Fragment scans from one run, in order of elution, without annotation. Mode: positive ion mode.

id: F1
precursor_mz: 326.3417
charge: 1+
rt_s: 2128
# ProductMz, Int.
123.163, 4
228.281, 3
251.118, 9
256.274, 38
270.278, 4
280.283, 3
281.295, 5
282.330, 3
290.327, 8
298.353, 18
308.266, 48
309.199, 15
317.309, 3
326.342, 100

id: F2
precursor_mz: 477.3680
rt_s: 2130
# ProductMz, Int.
109.142, 10
123.099, 5
137.101, 5
151.086, 15
193.119, 8
235.277, 4
293.264, 4
364.298, 6
365.383, 4
421.382, 13
441.507, 12
459.425, 100
460.398, 8

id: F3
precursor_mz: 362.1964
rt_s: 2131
# ProductMz, Int.
249.068, 10
250.071, 4
305.131, 62
306.134, 36
362.196, 100

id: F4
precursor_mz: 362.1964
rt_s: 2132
# ProductMz, Int.
305.096, 65
306.159, 100
344.236, 6
345.178, 7

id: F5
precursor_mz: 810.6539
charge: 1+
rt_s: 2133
# ProductMz, Int.
208.035, 8
338.343, 7
361.224, 6
417.300, 20
473.289, 100
603.558, 5
625.536, 40
723.538, 9
792.694, 4
793.575, 7

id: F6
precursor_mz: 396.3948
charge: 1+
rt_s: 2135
# ProductMz, Int.
123.104, 9
267.297, 15
299.275, 7
309.219, 8
323.393, 7
327.283, 24
337.309, 24
338.264, 7
339.339, 8
341.387, 11
355.428, 14
361.322, 9
379.336, 100
380.353, 19

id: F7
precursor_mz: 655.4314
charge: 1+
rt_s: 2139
# ProductMz, Int.
297.133, 9
311.274, 7
341.361, 9
367.315, 14
371.245, 12
529.357, 9
543.457, 100
579.558, 9
581.452, 15
597.452, 14
599.509, 31
609.357, 13
637.486, 45
638.363, 11

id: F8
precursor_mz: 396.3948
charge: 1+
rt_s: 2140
# ProductMz, Int.
130.142, 9
270.337, 11
298.230, 14
323.341, 15
327.326, 11
338.385, 10
340.345, 8
350.318, 12
352.345, 7
354.367, 25
360.441, 18
368.403, 26
378.395, 100
379.350, 20

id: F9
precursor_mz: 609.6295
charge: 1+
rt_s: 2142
# ProductMz, Int.
221.086, 12
296.331, 18
298.311, 24
312.326, 75
321.122, 12
355.070, 44
439.203, 44
479.236, 40
495.262, 21
497.245, 34
535.297, 50
553.308, 100
554.315, 16
591.359, 33

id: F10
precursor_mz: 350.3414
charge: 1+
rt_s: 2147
# ProductMz, Int.
98.137, 64
109.127, 39
110.133, 27
124.123, 33
165.170, 40
168.159, 27
210.223, 100
238.247, 40
252.201, 69
280.201, 70
292.331, 44
331.330, 28
333.373, 89
335.199, 35

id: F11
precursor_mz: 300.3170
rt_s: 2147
# ProductMz, Int.
84.030, 7
132.941, 6
160.181, 10
197.195, 6
199.124, 8
222.180, 5
240.169, 55
241.177, 21
244.295, 7
272.317, 34
282.278, 100
283.251, 95
285.323, 4

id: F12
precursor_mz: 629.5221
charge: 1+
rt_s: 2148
# ProductMz, Int.
363.275, 2
431.337, 22
461.336, 3
475.400, 8
487.400, 3
517.398, 42
543.462, 9
614.500, 2
629.523, 100

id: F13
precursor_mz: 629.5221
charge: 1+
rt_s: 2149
# ProductMz, Int.
431.337, 22
461.318, 6
487.425, 8
517.375, 100
543.417, 15

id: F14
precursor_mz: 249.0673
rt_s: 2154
# ProductMz, Int.
123.131, 11
125.124, 9
127.170, 10
149.079, 8
151.106, 16
165.150, 24
176.142, 13
177.223, 8
179.154, 14
191.193, 9
193.194, 23
207.120, 11
231.240, 100
232.062, 10

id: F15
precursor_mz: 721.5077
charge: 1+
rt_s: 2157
# ProductMz, Int.
184.088, 42
311.354, 43
536.420, 25
606.667, 57
623.472, 36
633.392, 28
660.509, 25
661.689, 86
663.569, 91
665.522, 24
685.602, 35
695.852, 31
703.554, 100
704.604, 71

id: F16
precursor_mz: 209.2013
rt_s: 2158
# ProductMz, Int.
149.016, 100
167.027, 47
191.080, 95

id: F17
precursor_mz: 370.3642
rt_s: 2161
# ProductMz, Int.
95.085, 5
118.050, 4
310.347, 6
314.186, 7
314.342, 37
324.326, 100
325.329, 51
340.357, 8
352.358, 69

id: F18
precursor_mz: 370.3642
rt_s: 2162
# ProductMz, Int.
296.325, 7
310.343, 6
314.331, 45
324.381, 10
325.343, 9
335.364, 17
342.377, 4
352.352, 100
353.315, 13

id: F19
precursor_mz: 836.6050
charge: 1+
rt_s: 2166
# ProductMz, Int.
227.166, 100
651.566, 72
819.552, 17

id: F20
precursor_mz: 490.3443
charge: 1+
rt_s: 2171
# ProductMz, Int.
97.065, 4
109.102, 5
123.116, 4
321.125, 10
322.130, 15
336.362, 5
377.188, 35
378.191, 100
434.254, 31

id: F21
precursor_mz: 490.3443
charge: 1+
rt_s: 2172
# ProductMz, Int.
378.313, 9
433.232, 18
434.237, 100
434.939, 5
472.436, 15
473.319, 16

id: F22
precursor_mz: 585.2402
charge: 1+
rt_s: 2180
# ProductMz, Int.
211.222, 19
339.988, 14
529.446, 5
566.708, 5
568.085, 100

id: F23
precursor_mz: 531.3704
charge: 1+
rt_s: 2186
# ProductMz, Int.
373.460, 6
403.487, 9
457.328, 10
459.378, 16
471.507, 9
473.442, 16
475.352, 100
486.025, 18
488.383, 7
495.433, 8
496.441, 13
512.685, 22
513.552, 74
514.480, 7

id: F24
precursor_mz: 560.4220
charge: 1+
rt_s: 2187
# ProductMz, Int.
417.333, 9
473.314, 100
475.395, 6
476.401, 25
498.522, 8
500.386, 8
502.539, 11
504.458, 19
514.412, 9
515.440, 6
524.889, 17
541.488, 23
542.502, 69
543.456, 31

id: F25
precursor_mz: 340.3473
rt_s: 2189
# ProductMz, Int.
304.351, 9
305.326, 43
322.306, 12
323.321, 100

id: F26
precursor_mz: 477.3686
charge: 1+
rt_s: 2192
# ProductMz, Int.
109.145, 5
123.153, 7
165.118, 5
179.184, 5
419.432, 6
420.366, 8
421.346, 27
441.387, 10
458.482, 8
459.427, 100
460.440, 16

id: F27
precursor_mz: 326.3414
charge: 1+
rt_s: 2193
# ProductMz, Int.
137.175, 6
214.233, 5
228.242, 6
250.973, 23
254.269, 6
267.326, 14
270.322, 17
271.325, 5
272.195, 5
280.181, 11
298.366, 26
308.301, 100
309.273, 12

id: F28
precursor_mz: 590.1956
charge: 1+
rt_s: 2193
# ProductMz, Int.
104.106, 30
107.123, 15
126.921, 11
133.085, 30
156.164, 12
165.091, 15
167.910, 11
237.228, 12
240.058, 11
247.207, 21
291.231, 16
422.913, 12
529.238, 13
590.197, 100

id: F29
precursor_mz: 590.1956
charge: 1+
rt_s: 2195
# ProductMz, Int.
251.264, 8
449.516, 13
476.252, 6
529.589, 11
530.566, 19
531.606, 13
532.587, 7
544.590, 8
545.497, 18
553.685, 7
555.502, 8
571.658, 42
572.647, 53
573.525, 100

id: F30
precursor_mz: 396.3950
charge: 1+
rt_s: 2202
# ProductMz, Int.
109.125, 5
191.224, 7
192.204, 6
298.314, 8
323.349, 33
336.387, 30
337.384, 10
338.403, 7
340.355, 6
354.391, 36
364.412, 5
378.344, 100
379.341, 23

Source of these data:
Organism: Homo sapiens
MS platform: LTQ Orbitrap Velos
Sample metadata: method: lipidomics, positive mode, HSS T3 column, LTQ Orbitrap Velos; time: 0 h; extract: MPLEx chloroform phase (lipids); treatment: mock infection; material: primary human microvascular endothelial cells
Data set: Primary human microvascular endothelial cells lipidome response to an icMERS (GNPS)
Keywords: omics, lipidomics, MERS-CoV
